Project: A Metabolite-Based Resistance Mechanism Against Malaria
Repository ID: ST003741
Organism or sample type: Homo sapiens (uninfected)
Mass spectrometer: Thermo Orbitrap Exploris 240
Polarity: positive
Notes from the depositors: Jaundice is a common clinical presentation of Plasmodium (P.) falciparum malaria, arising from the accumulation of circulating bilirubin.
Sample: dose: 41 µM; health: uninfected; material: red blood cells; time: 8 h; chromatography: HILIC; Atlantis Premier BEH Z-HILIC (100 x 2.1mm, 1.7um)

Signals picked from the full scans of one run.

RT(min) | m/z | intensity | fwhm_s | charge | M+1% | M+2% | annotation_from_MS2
0.78 | 466.2638 | 1.4e6 | 5 | 1 | 26 | - | C21H40NO10+
0.78 | 119.0833 | 9.0e5 | 5 | 1 | 10 | - |
0.78 | 119.0853 | 8.3e5 | 5 | 1 | 11 | - |
0.78 | 446.2528 | 6.9e5 | 5 | - | - | - |
0.79 | 442.3367 | 9.4e5 | 5 | 1 | 21 | - |
0.79 | 404.2062 | 8.9e5 | 5 | - | - | - |
0.79 | 329.1491 | 8.0e5 | 6 | 1 | 20 | - |
0.79 | 387.1795 | 6.3e5 | 5 | 1 | 25 | - | C22H27O6+
0.81 | 347.1595 | 2.1e6 | 6 | 1 | 25 | - | C18H23N2O5+
0.81 | 361.1752 | 1.7e6 | 5 | 1 | 20 | - |
0.81 | 408.2222 | 6.6e5 | 5 | - | - | - | C18H34NO9+
0.82 | 98.0962 | 5.5e6 | 3 | 1 | 8 | - | C6H12N+
0.82 | 74.0963 | 2.1e6 | 7 | - | - | - |
0.82 | 384.2950 | 9.4e5 | 5 | 1 | 26 | - |
0.82 | 228.1954 | 8.3e5 | 6 | 1 | 13 | - | C13H26NO2+
0.84 | 166.0859 | 4.1e6 | 4 | - | - | - | C9H12NO2+
0.84 | 212.0913 | 2.3e6 | 5 | 1 | 10 | - | C10H14NO4+
0.84 | 309.2266 | 1.5e6 | 4 | 1 | 14 | - | C15H33O6+
0.84 | 345.1438 | 7.1e5 | 6 | 1 | 17 | - | C18H21N2O5+
0.84 | 375.1544 | 6.0e5 | 6 | 1 | 22 | - |
0.84 | 326.2531 | 5.8e5 | 4 | - | - | - |
0.87 | 256.1175 | 8.3e6 | 4 | - | - | - | C12H18NO5+
0.87 | 428.3724 | 7.7e6 | 5 | 1 | 25 | 3 |
0.87 | 251.1848 | 3.4e6 | 4 | 1 | 11 | - |
0.87 | 224.0913 | 2.2e6 | 4 | - | - | - | C11H14NO4+
0.87 | 242.1019 | 1.2e6 | 5 | - | - | - |
0.87 | 196.0964 | 9.9e5 | 4 | 1 | 10 | - | C10H14NO3+
0.87 | 317.1126 | 8.0e5 | 4 | - | - | - |
0.87 | 172.1329 | 5.8e5 | 5 | - | - | - | C9H18NO2+
0.87 | 331.1646 | 5.4e5 | 4 | - | - | - |
0.89 | 400.3413 | 3.7e7 | 4 | 1 | 25 | 3 | C23H46NO4+
0.89 | 426.3570 | 2.9e7 | 5 | 1 | 26 | 4 | C25H48NO4+
0.89 | 424.3414 | 7.4e6 | 4 | 1 | 27 | - | C25H46NO4+
0.89 | 315.1334 | 7.2e6 | 5 | 1 | 17 | - | C17H19N2O4+
0.89 | 333.1439 | 3.5e6 | 4 | 1 | 22 | - | C17H21N2O5+
0.89 | 414.3570 | 2.6e6 | 4 | 1 | 24 | - | CAR 17:0, C24H47NO4 [M+H]+
0.89 | 393.1650 | 8.9e5 | 4 | 1 | 17 | - |
0.89 | 422.3258 | 8.5e5 | 4 | 1 | 27 | - | C25H44NO4+
0.89 | 450.3569 | 7.2e5 | 5 | - | - | - | C27H48NO4+
0.89 | 412.3413 | 7.2e5 | 4 | - | - | - | CAR 17:1, C24H45NO4 [M+H]+
0.89 | 448.3412 | 5.7e5 | 4 | - | - | - | C27H46NO4+
0.90 | 361.1388 | 3.9e6 | 4 | 1 | 17 | - | C18H21N2O6+
0.90 | 372.3101 | 3.8e6 | 4 | 1 | 23 | - |
0.90 | 398.3257 | 2.8e6 | 5 | 1 | 25 | - | CAR 16:1, C23H43NO4 [M+H]+
0.90 | 615.1784 | 2.7e6 | 4 | 1 | 36 | 8 |
0.90 | 386.3258 | 2.6e6 | 4 | 1 | 23 | - | CAR 15:0, C22H43NO4 [M+H]+
0.90 | 406.3519 | 2.3e6 | 4 | 1 | 23 | - | C22H48NO5+
0.90 | 301.1177 | 2.1e6 | 5 | 1 | 18 | - | C16H17N2O4+
0.90 | 314.2168 | 9.8e5 | 3 | - | - | - | C13H32NO7+
0.90 | 450.3779 | 8.5e5 | 4 | 1 | 26 | - |
0.90 | 226.1070 | 7.7e5 | 4 | - | - | - |
0.90 | 298.1855 | 7.2e5 | 5 | - | - | - |
0.90 | 237.1692 | 5.7e5 | 6 | - | - | - |
0.90 | 268.1751 | 5.4e5 | 5 | - | - | - |
0.92 | 239.1485 | 3.1e7 | 3 | 1 | 10 | - |
0.92 | 300.2011 | 2.8e7 | 3 | - | - | - |
0.92 | 318.2996 | 2.2e7 | 4 | 1 | 17 | - |
0.92 | 274.2736 | 1.8e7 | 3 | 1 | 16 | - |
0.92 | 256.1750 | 1.2e7 | 3 | - | - | - |
0.92 | 344.2272 | 9.7e6 | 3 | - | - | - |
0.92 | 283.1746 | 9.0e6 | 3 | - | - | - |
0.92 | 362.3258 | 7.0e6 | 4 | 1 | 19 | - |
0.92 | 388.2534 | 3.0e6 | 3 | - | - | - |
0.92 | 432.2795 | 2.0e6 | 3 | - | - | - | C18H42NO10+
0.92 | 277.1043 | 1.9e6 | 4 | - | - | - |
0.92 | 319.1283 | 1.6e6 | 4 | - | - | - |
0.92 | 476.3057 | 1.6e6 | 5 | - | - | - |
0.92 | 198.0757 | 1.4e6 | 4 | - | - | - |
0.92 | 284.2063 | 1.2e6 | 3 | - | - | - |
0.92 | 243.2062 | 1.1e6 | 3 | - | - | - |
0.92 | 282.1906 | 1.0e6 | 4 | - | - | - |
0.92 | 258.0968 | 9.1e5 | 4 | - | - | - |
0.92 | 230.2474 | 8.6e5 | 4 | - | - | - |
0.92 | 518.3216 | 7.9e5 | 5 | - | - | - |
0.92 | 564.3576 | 7.1e5 | 4 | - | - | - |
0.92 | 316.2112 | 6.3e5 | 4 | - | - | - |
0.92 | 391.1493 | 6.1e5 | 3 | - | - | - |
0.92 | 270.1907 | 6.1e5 | 4 | - | - | - |
0.92 | 209.1380 | 5.8e5 | 3 | - | - | - |
0.92 | 347.1230 | 5.7e5 | 4 | - | - | - |
0.92 | 288.2892 | 5.7e5 | 5 | - | - | - |
0.92 | 328.2324 | 5.6e5 | 4 | - | - | - |
0.93 | 195.1223 | 1.5e7 | 4 | - | - | - |
0.93 | 114.0911 | 2.6e6 | 6 | - | - | - | C6H12NO+
0.93 | 246.1696 | 1.4e6 | 6 | - | - | - |
0.93 | 212.1489 | 9.7e5 | 4 | - | - | - |
0.93 | 217.1043 | 9.3e5 | 5 | - | - | - |
0.93 | 184.9852 | 7.5e5 | 9 | - | - | - |
0.95 | 111.0915 | 1.2e6 | 5 | - | - | - | C6H11N2+
0.95 | 185.9831 | 1.1e6 | 8 | - | - | - |
0.96 | 194.1172 | 7.7e5 | 7 | - | - | - |
1.01 | 74.0963 | 2.1e6 | 6 | - | - | - |
1.04 | 79.0210 | 7.4e5 | 3 | - | - | - |
1.10 | 79.0210 | 5.5e6 | 4 | - | - | - |
1.10 | 74.0963 | 3.8e6 | 6 | - | - | - |
1.15 | 79.0210 | 8.2e6 | 3 | - | - | - |
1.18 | 79.0210 | 1.1e7 | 4 | 1 | 0 | - |
1.21 | 111.0914 | 5.8e5 | 13 | - | - | - |
1.23 | 79.0210 | 1.6e7 | 6 | 1 | 0 | - |
1.24 | 79.0210 | 1.9e7 | 4 | - | - | - |
